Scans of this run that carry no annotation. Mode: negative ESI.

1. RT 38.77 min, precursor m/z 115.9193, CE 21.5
99.9243 12
100.9245 1
115.9193 100

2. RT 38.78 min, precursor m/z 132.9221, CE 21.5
100.9322 10
115.9193 100
116.9196 4
132.9221 20

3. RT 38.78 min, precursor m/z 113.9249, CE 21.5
68.9942 9
69.9976 8
70.0281 1
97.9298 11
113.9248 100

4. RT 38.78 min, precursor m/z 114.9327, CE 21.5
68.9942 2
70.8979 2
97.9299 10
99.9243 73
114.9327 100

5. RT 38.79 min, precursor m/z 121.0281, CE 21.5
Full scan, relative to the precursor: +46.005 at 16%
87.1045 3
87.1100 3
94.0283 8
121.0282 100

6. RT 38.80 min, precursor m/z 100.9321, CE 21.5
99.9243 24
100.8981 1
100.9246 22
100.9321 100
100.9633 1

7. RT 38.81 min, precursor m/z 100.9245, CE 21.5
99.9243 27
100.8985 1
100.9246 22
100.9321 100

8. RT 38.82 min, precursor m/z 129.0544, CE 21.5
84.9371 34
85.0279 93
97.1007 19
99.9242 100
101.0227 24
129.0540 34

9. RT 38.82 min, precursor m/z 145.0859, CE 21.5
99.9242 6
100.9321 87
101.0590 3
101.9323 9
115.9193 100
116.9192 12
116.9270 5

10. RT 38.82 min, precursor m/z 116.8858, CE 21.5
99.9243 100
100.9242 13
116.8837 6

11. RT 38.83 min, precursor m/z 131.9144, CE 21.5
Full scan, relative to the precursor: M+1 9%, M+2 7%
99.9243 6
100.9321 5
115.9193 100

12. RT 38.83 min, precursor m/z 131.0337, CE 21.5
50.9808 2
67.9826 2
85.0643 8
87.0437 18
98.9376 6
99.9242 29
113.0231 5
113.9248 100
131.0337 10

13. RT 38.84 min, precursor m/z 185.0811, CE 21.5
71.0563 18
97.0645 5
99.9242 11
123.0802 8
125.0960 21
137.8171 4
138.8889 4
140.8988 59
141.0909 60
142.0936 4
156.8938 100
167.0701 4
185.0810 49

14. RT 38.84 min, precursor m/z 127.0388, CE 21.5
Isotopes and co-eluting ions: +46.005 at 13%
83.0486 100
116.1115 39
127.0389 83

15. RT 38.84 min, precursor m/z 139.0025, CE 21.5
96.0215 15
111.0075 77
139.0023 100

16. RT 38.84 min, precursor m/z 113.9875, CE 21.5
68.9943 46
69.9976 42
97.9298 100
113.9876 9

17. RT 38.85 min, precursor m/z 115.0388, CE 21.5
68.9942 2
97.9299 10
99.9243 100

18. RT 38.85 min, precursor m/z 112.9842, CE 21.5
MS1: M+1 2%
68.9942 100
112.9842 9

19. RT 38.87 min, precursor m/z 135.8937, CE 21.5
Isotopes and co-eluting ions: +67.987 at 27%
53.0045 4
71.0705 8
71.0750 7
71.0782 7
90.0229 3
99.9240 4
106.0347 3
135.8934 100

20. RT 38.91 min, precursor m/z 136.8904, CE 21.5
93.0334 6
96.8598 1
136.8904 100

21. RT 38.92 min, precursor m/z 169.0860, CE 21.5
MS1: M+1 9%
60.9828 3
69.9961 11
70.0004 19
71.0486 11
95.0900 3
97.0642 3
123.0796 5
125.0594 7
125.0958 100
169.0860 35

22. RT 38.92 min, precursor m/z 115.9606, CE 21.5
70.9612 5
70.9654 5
99.9243 100

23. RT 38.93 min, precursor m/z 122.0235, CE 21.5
83.9192 5
94.0282 34
95.0121 5
101.9230 4
122.0234 100

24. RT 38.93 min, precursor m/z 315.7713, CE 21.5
70.9774 6
71.0694 8
71.0743 23
71.0777 13
71.0809 10
213.0241 7
283.7815 100

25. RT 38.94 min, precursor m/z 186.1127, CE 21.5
89.9269 2
99.9242 3
125.0958 65
142.8972 13
158.8919 17
186.1126 100

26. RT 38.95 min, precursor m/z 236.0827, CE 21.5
56.0274 8
91.9299 21
103.9187 36
120.9607 10
145.9289 14
153.9160 10
170.8466 10
174.0087 29
176.0244 76
178.0396 100
190.9273 11
199.8499 24
200.8506 14
203.9401 21
204.9412 14
236.0830 12

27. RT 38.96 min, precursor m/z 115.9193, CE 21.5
70.4746 2
99.9243 12
115.9193 100

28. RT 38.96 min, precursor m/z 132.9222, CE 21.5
100.9321 9
115.9193 100
116.9194 5
132.9221 19

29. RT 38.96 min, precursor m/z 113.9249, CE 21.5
68.9942 8
69.9976 7
97.9298 11
113.9248 100

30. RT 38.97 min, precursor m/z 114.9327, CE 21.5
68.9942 4
70.8963 4
97.9299 12
99.9243 77
114.9327 100

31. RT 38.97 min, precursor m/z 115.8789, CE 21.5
99.9243 100
115.8810 5

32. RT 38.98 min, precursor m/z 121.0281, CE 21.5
51.6727 3
62.8801 3
70.4411 22
90.6150 3
93.2423 3
94.0282 8
95.5762 3
102.4606 3
121.0280 100

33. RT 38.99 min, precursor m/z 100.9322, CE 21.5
99.9243 23
100.8977 1
100.9245 19
100.9320 100
100.9632 1

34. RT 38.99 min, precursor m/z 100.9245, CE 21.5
99.9243 26
100.9246 20
100.9321 100
100.9652 1

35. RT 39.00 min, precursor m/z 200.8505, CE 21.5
99.9243 100
156.8932 7

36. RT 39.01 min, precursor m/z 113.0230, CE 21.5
68.9942 100

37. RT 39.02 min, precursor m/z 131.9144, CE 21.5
99.9242 5
100.9321 6
115.9193 100

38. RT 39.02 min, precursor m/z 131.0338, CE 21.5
62.9055 3
71.0568 13
85.0643 8
87.0437 25
98.9371 4
99.9242 24
113.0229 3
113.9248 100
131.0335 12

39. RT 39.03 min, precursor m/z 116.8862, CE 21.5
99.9243 100
100.9244 17
116.8873 6

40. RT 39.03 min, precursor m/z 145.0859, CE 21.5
99.9243 5
100.9321 83
101.0593 3
101.9323 9
115.9193 100
116.9194 11
116.9272 4
145.0856 2

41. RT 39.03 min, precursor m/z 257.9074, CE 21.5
99.9242 17
100.9319 3
115.9194 7
144.9223 8
168.9687 4
183.8557 8
198.8638 12
199.8495 5
199.8644 38
200.8583 100
208.0017 4
212.9102 18
213.8658 6
215.0803 4
215.8458 6
230.0628 4
245.2211 3
249.8703 5

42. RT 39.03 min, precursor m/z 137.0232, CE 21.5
69.8870 14
71.0674 22
71.0725 57
71.0761 35
71.0792 22
93.0330 100
137.0231 67

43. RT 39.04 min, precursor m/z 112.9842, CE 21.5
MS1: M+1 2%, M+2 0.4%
68.9942 100
112.9842 10

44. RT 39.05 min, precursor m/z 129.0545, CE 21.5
84.9369 41
85.0278 44
99.9242 100
101.0231 31
129.0542 50

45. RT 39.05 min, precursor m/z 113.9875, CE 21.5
68.9943 66
69.9976 44
97.9298 100
113.9875 10

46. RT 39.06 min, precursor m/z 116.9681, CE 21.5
99.9243 100
100.9244 20
116.9711 5

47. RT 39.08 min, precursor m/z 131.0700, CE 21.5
85.0645 8
87.0437 22
98.9379 4
99.9242 25
113.0232 4
113.9248 100
131.0700 15

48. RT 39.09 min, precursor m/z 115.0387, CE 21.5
68.9941 3
71.0696 3
97.9299 10
99.9243 100

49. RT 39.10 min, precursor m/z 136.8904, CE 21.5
52.9889 1
76.1010 1
93.0331 4
136.8905 100

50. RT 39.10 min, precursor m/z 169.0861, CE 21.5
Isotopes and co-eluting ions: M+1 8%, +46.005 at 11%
69.0333 4
71.0487 6
82.1068 3
97.0642 4
125.0590 6
125.0958 100
169.0859 34

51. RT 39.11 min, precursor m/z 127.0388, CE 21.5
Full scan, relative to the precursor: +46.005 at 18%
56.8966 20
71.0159 48
71.0201 100
83.0486 74
104.0020 23
127.0388 30

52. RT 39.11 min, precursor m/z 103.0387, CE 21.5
54.0819 13
57.0331 100
71.0672 20
71.0730 44
71.0766 29
99.9245 22
100.9247 63
100.9312 13
103.0386 69

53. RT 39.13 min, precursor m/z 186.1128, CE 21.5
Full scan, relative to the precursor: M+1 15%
78.0099 2
97.0645 3
99.9243 4
116.8719 2
125.0959 70
142.0947 3
142.8968 9
158.8916 14
169.0853 2
186.1127 100

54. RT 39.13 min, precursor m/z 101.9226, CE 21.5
99.9243 100
101.9226 77

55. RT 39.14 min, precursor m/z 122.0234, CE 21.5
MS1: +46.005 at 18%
54.0109 5
70.0560 15
70.0602 37
94.0284 31
94.9395 5
122.0235 100

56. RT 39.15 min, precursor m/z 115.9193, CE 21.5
70.4741 2
99.9243 11
115.9193 100

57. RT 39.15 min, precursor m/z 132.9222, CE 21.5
100.9321 9
115.9193 100
116.9196 5
132.9222 18

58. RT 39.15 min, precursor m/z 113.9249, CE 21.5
68.9942 8
69.9976 6
92.0628 1
97.9298 13
113.9249 100

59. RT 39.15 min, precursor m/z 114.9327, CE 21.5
68.9941 3
97.9299 8
99.9243 74
114.9327 100

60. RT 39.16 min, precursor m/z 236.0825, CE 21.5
61.9910 8
70.9133 53
91.9300 25
103.9189 49
145.9299 13
174.0090 27
176.0246 69
178.0398 100
190.9274 11
199.8513 24
200.8501 14
204.9378 11
236.0824 18

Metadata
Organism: Solanum lycopersicum
Acquired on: Thermo Q Exactive Plus Orbitrap
Study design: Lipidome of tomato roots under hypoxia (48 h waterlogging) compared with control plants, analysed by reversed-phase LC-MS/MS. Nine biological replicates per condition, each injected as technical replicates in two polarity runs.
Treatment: control (no waterlogging)
Strain: Moneymaker
Method: C30 reversed phase, negative mode
Material: roots
Extract: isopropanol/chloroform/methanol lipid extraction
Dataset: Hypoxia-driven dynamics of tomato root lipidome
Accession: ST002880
